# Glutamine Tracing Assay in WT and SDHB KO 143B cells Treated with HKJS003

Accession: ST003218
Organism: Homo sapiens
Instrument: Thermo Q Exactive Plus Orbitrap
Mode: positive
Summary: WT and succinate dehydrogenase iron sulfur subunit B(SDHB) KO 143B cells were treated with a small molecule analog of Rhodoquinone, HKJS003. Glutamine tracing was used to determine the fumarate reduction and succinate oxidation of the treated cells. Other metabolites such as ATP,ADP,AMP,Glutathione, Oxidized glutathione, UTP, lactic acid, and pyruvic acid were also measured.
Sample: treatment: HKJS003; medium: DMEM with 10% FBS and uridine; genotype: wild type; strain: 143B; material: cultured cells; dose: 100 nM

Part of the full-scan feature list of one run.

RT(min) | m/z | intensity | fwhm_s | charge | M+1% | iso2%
11.37 | 177.087 | 5.6e4 | 16 | - | - | -
11.37 | 164.144 | 3.0e4 | 25 | - | - | -
11.39 | 372.035 | 3.3e5 | 51 | - | - | -
11.39 | 346.077 | 8.3e4 | 60 | - | - | -
11.39 | 118.091 | 5.0e4 | 17 | - | - | -
11.39 | 84.056 | 3.6e4 | 32 | - | - | -
11.39 | 313.321 | 2.8e4 | 7 | - | - | -
11.39 | 289.274 | 2.7e4 | 10 | - | - | -
11.39 | 304.176 | 2.7e4 | 10 | - | - | -
11.42 | 115.087 | 3.1e5 | 22 | - | - | -
11.42 | 130.164 | 5.3e4 | 26 | - | - | -
11.42 | 232.170 | 4.0e4 | 62 | - | - | -
11.42 | 150.027 | 3.5e4 | 7 | - | - | -
11.42 | 233.655 | 2.6e4 | 17 | - | - | -
11.42 | 420.332 | 2.5e4 | 33 | - | - | -
11.44 | 377.052 | 4.5e5 | 49 | - | - | -
11.44 | 394.017 | 9.0e4 | 36 | - | - | -
11.44 | 192.102 | 3.8e4 | 22 | - | - | -
11.44 | 132.056 | 3.7e4 | 16 | - | - | -
11.44 | 163.123 | 3.1e4 | 70 | - | - | -
11.44 | 166.098 | 2.6e4 | 29 | - | - | -
11.47 | 91.055 | 5.5e4 | 12 | - | - | -
11.47 | 300.984 | 4.0e4 | 42 | - | - | -
11.47 | 117.067 | 2.6e4 | 13 | - | - | -
11.49 | 378.049 | 2.8e5 | 49 | - | - | -
11.49 | 258.110 | 7.8e4 | 12 | - | - | -
11.49 | 205.086 | 3.3e4 | 51 | - | - | -
11.49 | 429.279 | 3.1e4 | 22 | - | - | -
11.49 | 175.090 | 2.6e4 | 10 | - | - | -
11.49 | 344.228 | 2.3e4 | 19 | - | - | -
11.51 | 132.077 | 1.2e5 | 13 | - | - | -
11.51 | 107.071 | 3.8e4 | 115 | - | - | -
11.51 | 211.169 | 3.4e4 | 30 | - | - | -
11.51 | 182.154 | 2.6e4 | 16 | - | - | -
11.51 | 160.097 | 2.3e4 | 10 | - | - | -
11.54 | 156.133 | 3.9e4 | 35 | - | - | -
11.54 | 560.471 | 3.4e4 | 49 | - | - | -
11.54 | 196.133 | 3.3e4 | 57 | - | - | -
11.54 | 200.128 | 3.1e4 | 48 | - | - | -
11.54 | 74.118 | 3.0e4 | 61 | - | - | -
11.56 | 424.102 | 4.9e4 | 12 | - | - | -
11.56 | 205.004 | 3.8e4 | 83 | - | - | -
11.56 | 367.062 | 3.3e4 | 44 | - | - | -
11.56 | 183.138 | 2.6e4 | 13 | - | - | -
11.59 | 399.034 | 1.1e5 | 39 | - | - | -
11.59 | 118.082 | 5.6e4 | 119 | - | - | -
11.59 | 74.104 | 3.7e4 | 10 | - | - | -
11.61 | 409.024 | 1.4e5 | 48 | - | - | -
11.61 | 410.021 | 8.3e4 | 46 | - | - | -
11.61 | 379.047 | 7.6e4 | 48 | - | - | -
11.61 | 189.135 | 5.4e4 | 15 | - | - | -
11.61 | 105.063 | 3.1e4 | 42 | - | - | -
11.61 | 440.996 | 3.0e4 | 17 | - | - | -
11.61 | 154.990 | 2.9e4 | 20 | - | - | -
11.61 | 122.060 | 2.9e4 | 6 | - | - | -
11.64 | 144.982 | 3.7e5 | 65 | - | - | -
11.64 | 373.032 | 8.8e4 | 46 | - | - | -
11.64 | 130.155 | 5.5e4 | 22 | - | - | -
11.64 | 118.083 | 4.9e4 | 28 | - | - | -
11.64 | 411.020 | 4.5e4 | 23 | - | - | -
11.64 | 186.197 | 3.8e4 | 48 | - | - | -
11.64 | 240.143 | 2.8e4 | 12 | - | - | -
11.66 | 262.907 | 5.7e4 | 83 | - | - | -
11.66 | 114.055 | 4.1e4 | 35 | - | - | -
11.66 | 333.300 | 3.4e4 | 99 | - | - | -
11.66 | 142.142 | 2.8e4 | 25 | - | - | -
11.66 | 88.079 | 2.7e4 | 12 | - | - | -
11.68 | 314.269 | 1.1e5 | 7 | - | - | -
11.68 | 708.512 | 1.1e5 | 10 | - | - | -
11.68 | 482.406 | 7.6e4 | 28 | - | - | -
11.68 | 526.432 | 5.1e4 | 126 | - | - | -
11.68 | 168.978 | 4.2e4 | 33 | - | - | -
11.68 | 300.892 | 4.1e4 | 76 | - | - | -
11.68 | 570.458 | 3.8e4 | 28 | - | - | -
11.71 | 404.008 | 8.7e4 | 42 | - | - | -
11.71 | 400.031 | 7.2e4 | 36 | - | - | -
11.71 | 194.154 | 3.2e4 | 17 | - | - | -
11.71 | 163.033 | 2.7e4 | 29 | - | - | -
11.73 | 242.999 | 3.9e4 | 46 | - | - | -
11.73 | 172.112 | 3.4e4 | 7 | - | - | -
11.73 | 143.049 | 3.0e4 | 23 | - | - | -
11.73 | 536.374 | 2.9e4 | 23 | - | - | -
11.73 | 169.097 | 2.8e4 | 13 | - | - | -
11.73 | 213.185 | 2.6e4 | 15 | - | - | -
11.76 | 185.129 | 1.7e5 | 25 | - | - | -
11.76 | 225.185 | 3.5e4 | 65 | - | - | -
11.76 | 181.015 | 3.4e4 | 39 | - | - | -
11.76 | 171.142 | 2.5e4 | 28 | - | - | -
11.76 | 198.113 | 2.4e4 | 28 | - | - | -
11.78 | 214.180 | 3.8e4 | 16 | - | - | -
11.80 | 130.164 | 5.5e4 | 35 | - | - | -
11.80 | 182.118 | 3.2e4 | 10 | - | - | -
11.80 | 171.157 | 3.0e4 | 10 | - | - | -
11.83 | 152.100 | 3.5e4 | 41 | - | - | -
11.83 | 283.227 | 2.8e4 | 13 | - | - | -
11.83 | 196.126 | 2.5e4 | 20 | - | - | -
11.83 | 145.142 | 2.4e4 | 13 | - | - | -
11.83 | 420.332 | 2.3e4 | 15 | - | - | -
11.85 | 357.250 | 8.2e4 | 22 | - | - | -
11.85 | 603.025 | 6.0e4 | 12 | - | - | -
11.85 | 118.091 | 4.2e4 | 25 | - | - | -
11.85 | 626.100 | 4.2e4 | 9 | - | - | -
11.85 | 211.169 | 3.3e4 | 30 | - | - | -
11.85 | 258.939 | 2.8e4 | 10 | - | - | -
11.85 | 123.092 | 2.8e4 | 46 | - | - | -
11.85 | 122.060 | 2.4e4 | 6 | - | - | -
11.88 | 220.925 | 1.3e5 | 87 | - | - | -
11.88 | 405.010 | 1.0e5 | 12 | - | - | -
11.88 | 598.069 | 7.7e4 | 13 | - | - | -
11.88 | 91.055 | 6.5e4 | 16 | - | - | -
11.88 | 132.056 | 3.1e4 | 45 | - | - | -
11.88 | 526.990 | 3.0e4 | 13 | - | - | -
11.88 | 524.996 | 3.0e4 | 15 | - | - | -
11.88 | 198.149 | 2.7e4 | 13 | - | - | -
11.90 | 74.103 | 4.4e4 | 33 | - | - | -
11.90 | 422.036 | 3.0e4 | 7 | - | - | -
11.90 | 166.117 | 2.7e4 | 26 | - | - | -
11.90 | 129.055 | 2.6e4 | 33 | - | - | -
11.93 | 239.164 | 2.9e4 | 43 | - | - | -
11.93 | 155.082 | 2.8e4 | 16 | - | - | -
11.93 | 96.056 | 2.5e4 | 6 | - | - | -
11.93 | 107.967 | 2.3e4 | 13 | - | - | -
11.95 | 259.191 | 4.3e4 | 72 | - | - | -
11.95 | 196.133 | 3.2e4 | 32 | - | - | -
11.95 | 210.113 | 3.1e4 | 20 | - | - | -
11.95 | 137.082 | 2.7e4 | 6 | - | - | -
11.95 | 164.144 | 2.6e4 | 25 | - | - | -
11.97 | 132.102 | 4.2e5 | 6 | - | - | -
11.97 | 523.999 | 5.6e4 | 25 | - | - | -
11.97 | 158.081 | 3.7e4 | 32 | - | - | -
12.00 | 144.138 | 2.8e5 | 253 | - | - | -
12.00 | 222.921 | 3.7e4 | 52 | - | - | -
12.00 | 88.079 | 3.4e4 | 10 | - | - | -
12.00 | 115.070 | 2.7e4 | 29 | - | - | -
12.02 | 128.954 | 3.7e5 | 54 | - | - | -
12.02 | 142.948 | 3.2e5 | 89 | - | - | -
12.02 | 164.930 | 1.8e5 | 73 | - | - | -
12.02 | 201.973 | 9.7e4 | 80 | - | - | -
12.02 | 158.922 | 3.9e4 | 74 | - | - | -
12.02 | 242.907 | 3.9e4 | 59 | - | - | -
12.02 | 300.984 | 3.7e4 | 22 | - | - | -
12.02 | 165.102 | 3.7e4 | 99 | - | - | -
12.02 | 154.098 | 3.3e4 | 55 | - | - | -
12.02 | 137.984 | 2.6e4 | 39 | - | - | -
12.02 | 180.067 | 2.6e4 | 19 | - | - | -
12.02 | 300.202 | 2.5e4 | 12 | - | - | -
12.02 | 177.128 | 2.3e4 | 10 | - | - | -
12.05 | 144.928 | 9.1e4 | 55 | - | - | -
12.05 | 243.158 | 8.3e4 | 15 | - | - | -
12.05 | 280.984 | 5.1e4 | 44 | - | - | -
12.05 | 221.017 | 3.8e4 | 64 | - | - | -
12.05 | 186.912 | 3.7e4 | 41 | - | - | -
12.05 | 116.053 | 3.6e4 | 19 | - | - | -
12.05 | 141.066 | 3.5e4 | 22 | - | - | -
12.05 | 279.102 | 3.3e4 | 32 | - | - | -
12.05 | 304.176 | 3.0e4 | 20 | - | - | -
12.05 | 142.142 | 2.8e4 | 26 | - | - | -
12.05 | 144.066 | 2.8e4 | 35 | - | - | -
12.05 | 184.889 | 2.7e4 | 16 | - | - | -
12.05 | 169.086 | 2.2e4 | 7 | - | - | -
12.07 | 180.904 | 4.5e4 | 68 | - | - | -
12.07 | 108.058 | 4.0e4 | 32 | - | - | -
12.07 | 163.033 | 3.4e4 | 23 | - | - | -
12.07 | 127.123 | 2.7e4 | 17 | - | - | -
12.07 | 127.112 | 2.4e4 | 10 | - | - | -
12.09 | 181.031 | 3.9e4 | 62 | - | - | -
12.09 | 204.008 | 3.2e4 | 29 | - | - | -
12.09 | 289.274 | 2.9e4 | 26 | - | - | -
12.09 | 186.185 | 2.5e4 | 12 | - | - | -
12.09 | 127.075 | 2.4e4 | 6 | - | - | -
12.12 | 120.973 | 6.9e4 | 26 | - | - | -
12.12 | 223.955 | 6.6e4 | 55 | - | - | -
12.12 | 126.078 | 4.8e4 | 196 | - | - | -
12.12 | 177.102 | 3.6e4 | 33 | - | - | -
12.12 | 192.102 | 3.6e4 | 54 | - | - | -
12.12 | 100.040 | 3.2e4 | 16 | - | - | -
12.12 | 206.118 | 2.7e4 | 12 | - | - | -
12.12 | 185.184 | 2.3e4 | 9 | - | - | -
12.14 | 91.055 | 6.5e4 | 15 | - | - | -
12.14 | 236.957 | 5.6e4 | 89 | - | - | -
12.14 | 126.055 | 3.8e4 | 33 | - | - | -
12.14 | 166.098 | 3.1e4 | 26 | - | - | -
12.14 | 107.967 | 2.6e4 | 12 | - | - | -
12.14 | 212.165 | 2.1e4 | 15 | - | - | -
12.17 | 130.164 | 5.4e4 | 9 | - | - | -
12.17 | 138.103 | 3.9e4 | 107 | - | - | -
12.17 | 105.063 | 3.2e4 | 23 | - | - | -
12.17 | 171.157 | 3.0e4 | 10 | - | - | -
12.19 | 487.214 | 5.1e4 | 17 | - | - | -
12.19 | 142.098 | 3.6e4 | 22 | - | - | -
12.19 | 110.097 | 3.2e4 | 38 | - | - | -
12.19 | 244.033 | 2.8e4 | 28 | - | - | -
12.24 | 154.990 | 2.9e4 | 16 | - | - | -
12.26 | 160.076 | 1.4e5 | 51 | - | - | -
12.26 | 183.169 | 3.0e4 | 13 | - | - | -
12.26 | 222.149 | 2.4e4 | 16 | - | - | -
12.29 | 234.185 | 3.9e4 | 135 | - | - | -
12.29 | 198.113 | 3.0e4 | 20 | - | - | -
12.29 | 687.202 | 2.9e4 | 16 | - | - | -
12.31 | 355.155 | 6.6e4 | 45 | - | - | -
12.31 | 211.133 | 4.2e4 | 132 | - | - | -
12.31 | 178.086 | 3.2e4 | 45 | - | - | -
12.31 | 200.201 | 3.0e4 | 38 | - | - | -
12.31 | 157.086 | 2.8e4 | 17 | - | - | -
12.31 | 536.374 | 2.3e4 | 12 | - | - | -
12.34 | 203.223 | 7.6e4 | 50 | - | - | -
12.34 | 245.057 | 4.2e4 | 23 | - | - | -
12.34 | 170.154 | 3.9e4 | 54 | - | - | -
12.34 | 150.128 | 3.4e4 | 35 | - | - | -
12.34 | 185.984 | 3.0e4 | 46 | - | - | -
12.36 | 114.067 | 4.2e5 | 94 | - | - | -
12.36 | 151.035 | 2.1e5 | 135 | - | - | -
12.36 | 209.075 | 1.4e5 | 25 | - | - | -
12.36 | 250.051 | 1.3e5 | 23 | - | - | -
12.36 | 275.208 | 7.3e4 | 22 | - | - | -
12.36 | 147.107 | 6.5e4 | 7 | - | - | -
12.36 | 244.059 | 6.2e4 | 26 | - | - | -
12.36 | 207.051 | 3.9e4 | 16 | - | - | -
12.36 | 133.100 | 3.7e4 | 49 | - | - | -
12.36 | 160.984 | 3.6e4 | 65 | - | - | -
12.36 | 141.984 | 3.2e4 | 43 | - | - | -
12.36 | 175.090 | 2.8e4 | 29 | - | - | -
12.38 | 169.095 | 3.4e5 | 23 | - | - | -
12.38 | 210.109 | 1.5e5 | 22 | - | - | -
12.38 | 231.069 | 9.0e4 | 26 | - | - | -
12.38 | 315.188 | 7.9e4 | 16 | - | - | -
12.38 | 289.054 | 6.3e4 | 19 | - | - | -
12.38 | 311.036 | 6.2e4 | 23 | - | - | -
12.38 | 349.138 | 5.6e4 | 12 | - | - | -
12.38 | 130.106 | 4.4e4 | 13 | - | - | -
12.38 | 157.080 | 3.9e4 | 25 | - | - | -
12.38 | 214.099 | 3.7e4 | 28 | - | - | -
12.38 | 97.085 | 3.6e4 | 68 | - | - | -
12.38 | 322.992 | 3.5e4 | 23 | - | - | -
12.41 | 147.119 | 9.1e4 | 14 | - | - | -
12.41 | 267.059 | 6.3e4 | 23 | - | - | -
12.41 | 337.170 | 5.8e4 | 17 | - | - | -
12.41 | 249.067 | 5.8e4 | 29 | - | - | -
12.41 | 289.041 | 5.4e4 | 29 | - | - | -
12.41 | 130.081 | 5.2e4 | 17 | - | - | -
12.41 | 182.118 | 4.2e4 | 46 | - | - | -
12.41 | 106.087 | 4.0e4 | 65 | - | - | -
12.41 | 239.201 | 3.8e4 | 75 | - | - | -
12.41 | 304.176 | 3.4e4 | 32 | - | - | -
12.41 | 84.064 | 3.1e4 | 20 | - | - | -
12.41 | 198.149 | 2.8e4 | 13 | - | - | -
12.41 | 96.056 | 2.5e4 | 9 | - | - | -
12.43 | 359.164 | 5.0e4 | 16 | - | - | -
12.43 | 118.091 | 5.0e4 | 14 | - | - | -
12.43 | 165.091 | 3.8e4 | 12 | - | - | -
12.43 | 333.300 | 2.9e4 | 13 | - | - | -
12.46 | 129.103 | 4.2e5 | 23 | - | - | -
12.46 | 137.065 | 1.6e5 | 10 | - | - | -
12.46 | 104.107 | 1.6e5 | 9 | - | - | -
12.46 | 141.113 | 8.6e4 | 14 | - | - | -
12.46 | 293.218 | 4.6e4 | 7 | - | - | -
12.46 | 167.082 | 4.2e4 | 68 | - | - | -
12.46 | 246.054 | 3.3e4 | 10 | - | - | -
12.48 | 358.201 | 3.4e5 | 13 | 1 | 17 | -
12.48 | 218.186 | 1.6e5 | 27 | - | - | -
12.48 | 327.094 | 1.1e5 | 12 | - | - | -
12.48 | 468.183 | 6.7e4 | 9 | - | - | -
12.48 | 152.082 | 5.4e4 | 176 | - | - | -
12.48 | 136.112 | 5.2e4 | 229 | - | - | -
12.48 | 107.071 | 4.8e4 | 48 | - | - | -
12.48 | 197.154 | 4.0e4 | 150 | - | - | -
12.48 | 192.062 | 3.9e4 | 78 | - | - | -
12.48 | 687.202 | 3.9e4 | 13 | - | - | -
12.48 | 193.123 | 3.6e4 | 74 | - | - | -
12.48 | 142.142 | 3.1e4 | 14 | - | - | -
12.48 | 167.118 | 2.6e4 | 6 | - | - | -
12.50 | 251.135 | 1.0e5 | 22 | - | - | -
12.50 | 360.033 | 6.9e4 | 10 | - | - | -
12.50 | 332.111 | 5.5e4 | 12 | - | - | -
12.50 | 147.118 | 5.2e4 | 14 | - | - | -
12.50 | 354.093 | 5.2e4 | 7 | - | - | -
12.50 | 149.060 | 4.8e4 | 106 | - | - | -
12.50 | 153.033 | 3.4e4 | 70 | - | - | -
12.50 | 129.055 | 3.0e4 | 14 | - | - | -
12.50 | 234.222 | 2.8e4 | 13 | - | - | -
12.53 | 367.135 | 2.1e5 | 12 | - | - | -
12.53 | 366.041 | 1.7e5 | 13 | - | - | -
12.53 | 304.067 | 1.3e5 | 12 | - | - | -
12.53 | 349.076 | 6.0e4 | 12 | - | - | -
12.53 | 328.091 | 4.8e4 | 10 | - | - | -
12.53 | 127.123 | 4.0e4 | 62 | - | - | -
12.53 | 197.117 | 3.4e4 | 9 | - | - | -
12.53 | 172.112 | 2.8e4 | 43 | - | - | -
12.55 | 138.068 | 3.3e5 | 10 | - | - | -
12.55 | 385.073 | 6.7e4 | 7 | - | - | -
12.55 | 388.023 | 5.6e4 | 12 | - | - | -
12.55 | 155.107 | 4.7e4 | 98 | - | - | -
12.55 | 114.055 | 4.1e4 | 204 | - | - | -
12.55 | 116.053 | 3.5e4 | 19 | - | - | -
12.55 | 185.184 | 3.0e4 | 14 | - | - | -
12.55 | 237.164 | 2.6e4 | 13 | - | - | -
12.58 | 255.098 | 2.0e5 | 27 | - | - | -
12.58 | 130.154 | 7.6e4 | 9 | - | - | -
12.58 | 130.164 | 7.4e4 | 16 | - | - | -
12.58 | 303.214 | 4.9e4 | 25 | - | - | -
12.58 | 103.051 | 2.6e4 | 19 | - | - | -
12.60 | 280.163 | 5.2e4 | 196 | - | - | -
12.60 | 225.185 | 4.2e4 | 10 | - | - | -
12.60 | 232.170 | 4.1e4 | 20 | - | - | -
12.60 | 125.096 | 4.1e4 | 38 | - | - | -
12.60 | 199.170 | 4.0e4 | 12 | - | - | -
12.60 | 152.036 | 3.4e4 | 51 | - | - | -
12.60 | 155.082 | 3.0e4 | 22 | - | - | -
12.62 | 280.984 | 4.3e4 | 17 | - | - | -
12.62 | 119.061 | 4.2e4 | 26 | - | - | -
12.62 | 178.159 | 3.4e4 | 23 | - | - | -
12.65 | 137.064 | 2.3e5 | 26 | - | - | -
12.65 | 91.055 | 7.7e4 | 48 | - | - | -
12.65 | 186.124 | 4.5e4 | 23 | - | - | -
12.65 | 154.098 | 4.5e4 | 19 | - | - | -
12.65 | 279.102 | 3.8e4 | 19 | - | - | -
12.65 | 135.117 | 3.2e4 | 7 | - | - | -
12.65 | 242.907 | 3.2e4 | 9 | - | - | -
12.65 | 142.097 | 3.2e4 | 7 | - | - | -
12.65 | 130.050 | 3.1e4 | 6 | - | - | -
12.65 | 222.117 | 2.9e4 | 13 | - | - | -
12.67 | 236.957 | 6.3e4 | 81 | - | - | -
12.67 | 160.133 | 4.7e4 | 300 | - | - | -
12.67 | 248.237 | 4.5e4 | 190 | - | - | -
12.67 | 87.045 | 4.4e4 | 109 | - | - | -
12.67 | 211.169 | 4.3e4 | 10 | - | - | -
12.67 | 163.123 | 4.1e4 | 39 | - | - | -
12.67 | 106.029 | 3.5e4 | 6 | - | - | -
12.67 | 216.123 | 3.4e4 | 23 | - | - | -
12.67 | 103.006 | 3.0e4 | 12 | - | - | -
12.70 | 116.107 | 4.1e5 | 270 | - | - | -
12.70 | 137.084 | 1.0e5 | 20 | - | - | -
12.70 | 192.175 | 5.8e4 | 101 | - | - | -
12.70 | 167.118 | 5.4e4 | 22 | - | - | -
12.70 | 107.086 | 3.9e4 | 94 | - | - | -
12.70 | 127.076 | 3.3e4 | 20 | - | - | -
12.72 | 137.060 | 1.8e5 | 9 | - | - | -
12.72 | 137.019 | 9.4e4 | 26 | - | - | -
12.72 | 237.955 | 5.7e4 | 22 | - | - | -
12.72 | 251.201 | 4.3e4 | 157 | - | - | -
12.74 | 166.117 | 4.6e4 | 13 | - | - | -
12.74 | 196.133 | 4.4e4 | 13 | - | - | -
12.74 | 183.169 | 3.9e4 | 16 | - | - | -
12.74 | 239.200 | 3.5e4 | 17 | - | - | -
12.77 | 94.066 | 4.1e5 | 26 | - | - | -
12.77 | 104.107 | 4.0e5 | 10 | - | - | -
12.77 | 93.057 | 1.0e5 | 22 | - | - | -
12.77 | 133.076 | 6.0e4 | 33 | - | - | -
12.77 | 117.111 | 4.2e4 | 85 | - | - | -
12.77 | 123.092 | 3.9e4 | 17 | - | - | -
12.79 | 74.095 | 1.8e5 | 20 | - | - | -
12.79 | 120.066 | 5.5e4 | 52 | - | - | -
12.79 | 105.070 | 4.0e4 | 13 | - | - | -
12.79 | 197.117 | 3.3e4 | 17 | - | - | -
12.79 | 400.244 | 3.1e4 | 9 | - | - | -
12.82 | 151.035 | 2.2e5 | 27 | - | - | -
12.82 | 175.111 | 1.1e5 | 10 | - | - | -
12.82 | 137.054 | 8.6e4 | 26 | - | - | -
12.82 | 138.055 | 4.5e4 | 130 | - | - | -
12.82 | 214.981 | 3.7e4 | 27 | - | - | -
12.82 | 97.085 | 3.6e4 | 19 | - | - | -
12.84 | 130.154 | 5.9e4 | 17 | - | - | -
12.84 | 236.165 | 4.7e4 | 50 | - | - | -
12.84 | 186.912 | 4.2e4 | 9 | - | - | -
12.84 | 295.078 | 4.1e4 | 16 | - | - | -
12.84 | 175.090 | 3.4e4 | 26 | - | - | -
12.86 | 137.067 | 4.5e5 | 10 | - | - | -
12.86 | 141.114 | 7.9e4 | 109 | - | - | -
12.86 | 317.060 | 7.2e4 | 23 | - | - | -
12.86 | 218.984 | 4.7e4 | 27 | - | - | -
12.86 | 161.096 | 3.9e4 | 6 | - | - | -
12.86 | 235.057 | 3.8e4 | 17 | - | - | -
12.86 | 164.070 | 3.6e4 | 13 | - | - | -
12.86 | 106.066 | 2.8e4 | 16 | - | - | -
12.89 | 158.093 | 2.7e5 | 19 | - | - | -
12.89 | 137.080 | 1.4e5 | 29 | - | - | -
12.89 | 153.077 | 1.1e5 | 22 | - | - | -
12.89 | 175.129 | 7.3e4 | 30 | - | - | -
12.89 | 130.164 | 5.7e4 | 16 | - | - | -
12.89 | 272.186 | 4.5e4 | 12 | - | - | -
12.89 | 133.080 | 4.3e4 | 17 | - | - | -
12.89 | 394.353 | 4.0e4 | 87 | - | - | -
12.89 | 222.149 | 3.4e4 | 55 | - | - | -
12.89 | 570.458 | 3.3e4 | 23 | - | - | -
12.89 | 116.053 | 3.2e4 | 22 | - | - | -
12.89 | 185.184 | 3.1e4 | 29 | - | - | -
12.91 | 130.098 | 2.3e5 | 22 | - | - | -
12.91 | 241.065 | 5.4e4 | 20 | - | - | -
12.91 | 213.075 | 5.1e4 | 22 | - | - | -
12.91 | 429.279 | 5.0e4 | 29 | - | - | -
12.91 | 262.907 | 4.1e4 | 65 | - | - | -
12.91 | 169.086 | 3.3e4 | 20 | - | - | -
12.91 | 289.274 | 2.9e4 | 13 | - | - | -
12.94 | 219.109 | 3.0e5 | 20 | - | - | -
12.94 | 219.083 | 2.8e5 | 20 | - | - | -
12.94 | 386.207 | 5.4e4 | 16 | - | - | -
12.94 | 163.123 | 4.3e4 | 30 | - | - | -
12.94 | 74.104 | 3.3e4 | 10 | - | - | -
12.94 | 111.081 | 3.2e4 | 13 | - | - | -
12.94 | 239.164 | 3.1e4 | 12 | - | - | -
